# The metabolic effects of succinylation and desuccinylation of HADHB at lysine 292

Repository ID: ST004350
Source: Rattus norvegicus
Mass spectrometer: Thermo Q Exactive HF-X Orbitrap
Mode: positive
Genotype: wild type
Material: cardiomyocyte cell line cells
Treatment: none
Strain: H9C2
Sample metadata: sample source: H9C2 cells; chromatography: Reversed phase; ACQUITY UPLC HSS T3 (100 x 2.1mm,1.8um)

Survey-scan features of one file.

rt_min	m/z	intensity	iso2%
6.39	415.2121	5.0e8	4
6.39	432.2398	1.2e8	5
6.39	119.0860	8.1e7	-
6.39	135.0808	4.5e7	-
6.39	282.2789	3.8e7	-
6.39	300.2907	3.0e7	-
6.39	281.1374	2.6e7	-
6.39	437.1926	2.5e7	-
6.39	460.2702	2.0e7	-
6.39	91.0547	2.0e7	-
6.39	735.5658	1.4e7	-
6.39	531.2732	1.3e7	-
6.39	107.0857	1.1e7	-
6.39	453.1652	1.1e7	-
6.40	761.5826	5.3e7	-
6.42	316.3204	3.7e7	-
6.43	786.5943	5.3e7	-
6.43	375.3301	3.2e7	-
6.43	500.2758	2.9e7	-
6.43	759.5664	2.2e7	-
6.43	647.3167	1.3e7	-
6.43	372.3122	1.3e7	-
6.43	725.5270	1.0e7	-
6.44	191.1796	4.0e7	-
6.44	542.3224	3.2e7	-
6.44	234.1135	1.6e7	-
6.45	209.1904	8.6e7	-
6.45	250.2163	3.3e7	-
6.45	524.3699	2.2e7	-
6.45	153.1277	1.5e7	-
6.45	546.3213	1.5e7	-
6.47	180.1383	3.4e8	-
6.47	786.6050	5.8e7	-
6.47	135.1170	1.5e7	-
6.47	707.5435	1.3e7	-
6.48	752.5608	1.4e7	-
6.49	750.5458	2.3e7	-
6.49	724.5237	2.0e7	-
6.49	253.1616	1.9e7	8
6.52	233.1176	1.5e9	1
6.53	191.1066	1.2e7	-
6.54	494.3233	1.6e8	-
6.55	398.3250	1.2e7	-
6.57	786.5943	6.5e7	-
6.59	361.3025	2.0e8	-
6.59	362.3073	8.6e7	3
6.59	482.3232	5.3e7	6
6.59	360.2984	4.4e7	-
6.59	379.3158	1.4e7	-
6.60	703.5726	1.0e8	-
6.60	288.1999	3.5e7	-
6.60	701.5627	1.8e7	-
6.62	526.2931	1.0e8	-
6.62	786.6051	7.5e7	-
6.62	705.5902	4.0e7	-
6.62	372.2920	3.3e7	-
6.62	746.5668	2.4e7	-
6.62	809.5840	1.6e7	-
6.62	731.6090	1.4e7	-
6.62	792.5907	1.2e7	-
6.62	768.5901	1.1e7	-
6.62	772.5805	1.1e7	-
6.63	502.2937	1.7e8	6
6.63	568.3369	5.3e7	-
6.63	735.5762	2.1e7	-
6.63	718.5841	1.7e7	-
6.63	756.5516	1.4e7	-
6.64	420.3407	2.6e8	10
6.64	760.5792	1.6e8	-
6.64	438.3525	1.3e8	13
6.64	758.5651	6.8e7	-
6.64	419.3342	6.7e7	-
6.64	875.6920	4.5e7	-
6.64	876.6942	4.2e7	14
6.64	802.6209	1.4e7	-
6.64	345.3092	1.3e7	-
6.64	774.6007	1.1e7	-
6.65	544.3398	2.1e8	-
6.65	520.3374	1.3e8	6
6.65	786.5940	6.8e7	-
6.65	706.5360	4.3e7	12
6.65	810.5992	3.6e7	28
6.65	808.5839	3.3e7	-
6.65	730.5326	1.8e7	-
6.65	270.3148	1.7e7	-
6.65	806.5636	1.1e7	-
6.67	761.5929	7.5e7	-
6.67	734.5705	5.5e7	-
6.67	788.6113	4.4e7	-
6.67	782.5712	4.1e7	-
6.67	784.5850	3.3e7	-
6.67	766.5739	1.9e7	-
6.67	720.5514	1.3e7	-
6.67	223.0638	1.2e7	-
6.68	732.5543	1.2e8	-
6.68	330.3371	3.9e7	-
6.69	217.1593	2.1e8	1
6.69	137.0960	1.5e7	-
6.69	466.3287	1.1e7	-
6.70	200.2010	3.9e7	-
6.70	184.0729	1.5e7	-
6.70	751.5416	1.0e7	-
6.72	528.3087	7.6e7	6
6.72	298.3092	2.6e7	-
6.73	570.3571	3.3e7	-
6.73	233.1538	2.0e7	-
6.74	508.3420	2.5e7	-
6.75	338.1962	2.2e7	-
6.75	746.5557	1.7e7	-
6.77	526.5272	2.6e8	-
6.77	527.5339	1.7e8	-
6.77	525.5234	1.7e8	-
6.77	276.1589	5.8e7	-
6.77	524.5160	5.2e7	-
6.77	291.1958	3.9e7	-
6.78	523.5087	1.3e7	-
6.79	100.8418	2.2e7	-
6.79	341.2680	1.5e7	-
6.80	403.3604	3.4e9	4
6.80	400.3424	5.5e7	24
6.80	100.8378	3.2e7	-
6.80	321.1705	2.7e7	-
6.80	454.2920	2.6e7	-
6.80	145.0648	1.7e7	-
6.80	546.3555	1.5e7	-
6.80	805.7157	1.2e7	-
6.82	496.3410	4.0e8	5
6.85	296.1857	1.6e7	-
6.88	249.1850	6.9e7	-
6.88	309.2050	1.1e7	-
6.88	612.5062	1.0e7	-
6.89	758.5646	5.6e7	-
6.89	161.0957	2.0e7	-
6.89	235.1696	1.6e7	-
6.90	480.3070	2.4e7	-
6.90	746.5668	1.5e7	-
6.91	452.3235	1.1e7	-
6.93	522.3565	2.0e8	6
6.93	714.5688	4.4e7	-
6.94	438.2986	8.2e7	-
6.94	480.3452	2.5e7	-
6.95	391.2852	2.6e7	6
6.95	426.3581	2.3e7	7
6.97	572.4388	2.8e7	6
6.97	715.5740	2.0e7	-
6.97	482.3581	1.2e7	-
6.97	616.4642	1.1e7	-
6.98	528.4130	6.0e7	6
6.98	247.2267	1.6e7	-
6.99	352.3068	2.0e8	3
6.99	335.2776	1.5e8	3
6.99	440.3596	1.3e8	4
6.99	484.3827	1.3e8	4
6.99	291.2521	1.0e8	2
6.99	308.2786	1.0e8	3
6.99	357.2602	4.9e7	-
6.99	379.3037	4.5e7	4
6.99	313.2358	2.5e7	-
6.99	445.3112	2.2e7	-
6.99	489.3410	1.7e7	-
6.99	423.3309	1.6e7	-
7.00	396.3314	1.7e8	4
7.00	401.2859	3.6e7	-
7.01	707.5366	1.3e7	-
7.04	620.4349	3.3e7	-
7.04	759.5744	2.2e7	-
7.04	664.4633	2.0e7	-
7.04	746.5553	1.5e7	-
7.04	464.3144	1.2e7	-
7.05	104.1075	7.0e7	-
7.05	532.3861	4.5e7	-
7.05	576.4073	4.2e7	-
7.05	488.3595	3.3e7	-
7.05	279.1586	1.0e7	-
7.06	444.3300	1.6e7	-
7.08	675.4995	1.9e7	-
7.08	844.6751	1.1e7	-
7.09	670.5445	7.6e7	-
7.09	338.3424	1.3e7	-
7.15	854.5782	5.0e7	16
7.15	898.6094	1.9e7	-
7.15	124.0868	1.1e7	-
7.16	810.5592	1.1e8	-
7.16	811.5526	5.1e7	-
7.16	815.5143	1.7e7	15
7.18	722.5074	3.2e8	11
7.18	766.5307	1.9e8	12
7.18	727.4633	5.4e7	11
7.18	771.4809	3.2e7	13
7.18	743.4349	1.9e7	17
7.18	787.4610	1.2e7	-
7.19	678.4800	4.4e8	10
7.19	683.4305	7.5e7	9
7.19	699.4040	2.4e7	16
7.19	75.3848	1.2e7	-
7.20	634.4541	4.6e8	9
7.20	590.4292	4.2e8	8
7.20	639.4066	8.0e7	9
7.20	655.3819	2.6e7	14
7.21	546.3979	3.0e8	6
7.21	595.3809	9.1e7	7
7.21	611.3530	2.9e7	13
7.21	529.3725	1.1e7	-
7.23	502.3725	1.3e8	7
7.23	551.3535	7.1e7	9
7.23	507.3286	4.5e7	6
7.23	458.3468	4.2e7	4
7.23	567.3275	1.8e7	-
7.24	463.3010	1.3e7	-
7.34	816.6419	1.3e7	12
7.43	429.3175	9.9e6	3
7.62	728.5916	1.1e7	10
7.64	487.3601	1.7e7	4
7.64	733.5460	1.6e7	11
7.87	124.0867	1.3e7	-
7.92	545.4047	1.2e7	7
8.19	124.0873	1.2e8	-
8.27	124.0873	1.8e8	-
8.50	124.0873	1.9e8	-
8.50	83.0608	3.1e7	-
8.75	104.9928	1.9e8	-
8.75	782.5706	1.7e8	-
8.75	118.0865	1.3e8	-
8.75	754.5325	1.1e8	-
8.75	760.5850	1.0e8	20
8.75	808.5838	9.0e7	-
8.75	780.5520	8.0e7	-
8.75	105.0425	7.2e7	-
8.75	810.5988	7.0e7	15
8.75	756.5521	6.3e7	-
8.75	784.5851	5.1e7	-
8.75	140.0678	5.1e7	-
8.75	120.1018	5.0e7	-
8.75	786.6049	4.6e7	63
8.75	832.5782	4.1e7	-
8.75	806.5642	4.0e7	-
8.75	734.5702	3.9e7	8
8.75	804.5497	2.6e7	-
8.75	774.5360	1.8e7	-
8.75	834.5921	1.6e7	-
8.75	770.5033	1.6e7	-
8.75	102.0917	1.3e7	-
8.75	796.5867	1.2e7	-
8.75	803.5448	1.1e7	-
8.75	738.5444	1.0e7	-
8.76	732.5538	7.3e7	-
8.76	413.2658	7.2e7	-
8.76	758.5676	5.5e7	-
8.76	705.5899	3.0e7	-
8.76	704.5765	2.8e7	-
8.76	278.9535	2.3e7	-
8.76	706.5330	2.0e7	-
8.76	429.2407	2.0e7	-
8.76	222.0053	1.8e7	-
8.76	262.9812	1.7e7	-
8.76	237.9777	1.3e7	-
8.76	731.6088	1.2e7	-
8.76	730.5323	1.2e7	-
8.77	111.5188	2.3e8	2
8.77	199.0012	2.1e8	-
8.77	181.0279	1.8e8	-
8.77	94.0457	1.5e8	-
8.77	122.5470	1.1e8	-
8.77	111.0391	1.0e8	-
8.77	200.9959	8.1e7	-
8.77	199.9989	5.9e7	-
8.77	391.2848	4.3e7	14
8.77	102.5359	4.1e7	-
8.77	90.5264	3.8e7	-
8.77	196.0039	2.7e7	-
8.77	165.0511	2.6e7	-
8.77	222.0551	2.5e7	-
8.77	140.0016	2.5e7	-
8.77	91.0064	2.5e7	-
8.77	100.0115	1.9e7	-
8.77	95.0444	1.9e7	-
8.77	94.5465	1.9e7	-
8.77	123.0408	1.7e7	-
8.77	82.5377	1.5e7	-
8.77	524.3732	1.3e7	-
8.77	183.0103	1.2e7	-
8.77	164.0666	1.0e7	-
8.78	111.0205	7.6e8	-
8.78	102.0344	4.7e8	-
8.78	112.0182	3.0e8	-
8.78	131.5338	1.9e8	-
8.78	109.5218	1.0e8	-
8.78	403.3603	8.6e7	4
8.78	89.5072	8.6e7	-
8.78	132.5313	7.4e7	-
8.78	81.5211	6.7e7	-
8.78	139.9878	6.6e7	39
8.78	139.0176	5.6e7	-
8.78	90.5074	4.7e7	-
8.78	156.9908	4.3e7	-
8.78	113.0170	4.0e7	-
8.78	181.0152	2.5e7	-
8.78	120.0256	1.9e7	-
8.78	132.0357	1.8e7	-
8.78	91.5051	1.7e7	-
8.78	399.7664	1.6e7	-
8.78	158.9864	1.6e7	-
8.78	89.0086	1.5e7	-
8.78	97.9918	1.5e7	-
8.78	724.5232	1.5e7	-
8.78	400.7669	1.4e7	-
8.78	99.5125	1.2e7	-
8.78	114.0172	1.2e7	-
8.78	133.5303	1.2e7	-
8.78	104.0306	1.2e7	-
8.78	153.9930	1.2e7	-
8.78	98.0141	1.1e7	-
8.78	123.0490	1.1e7	-
8.78	752.5608	1.0e7	-
8.78	130.5331	9.9e6	-
8.78	118.0472	9.9e6	-
8.79	703.5723	6.5e7	-
8.79	750.5457	1.9e7	-
8.81	151.0051	1.8e7	-
8.90	140.0109	1.1e7	-
9.01	187.0454	2.2e7	-
9.03	110.5218	6.0e7	-
9.07	110.0205	7.1e8	-
9.07	154.9902	1.9e8	-
9.07	196.0172	2.2e7	-
9.08	126.0333	1.3e7	-
9.12	98.5125	1.0e8	-
9.12	89.5073	1.0e8	-
9.12	109.0227	4.3e7	-
9.12	234.9568	2.4e7	-
9.12	152.9948	1.3e7	-
9.18	89.5070	1.0e8	-
9.21	88.0763	1.5e7	-
9.41	89.5073	5.5e7	-
9.42	84.0812	9.8e6	-
9.65	84.0812	1.1e7	-
9.75	84.0812	1.2e7	-
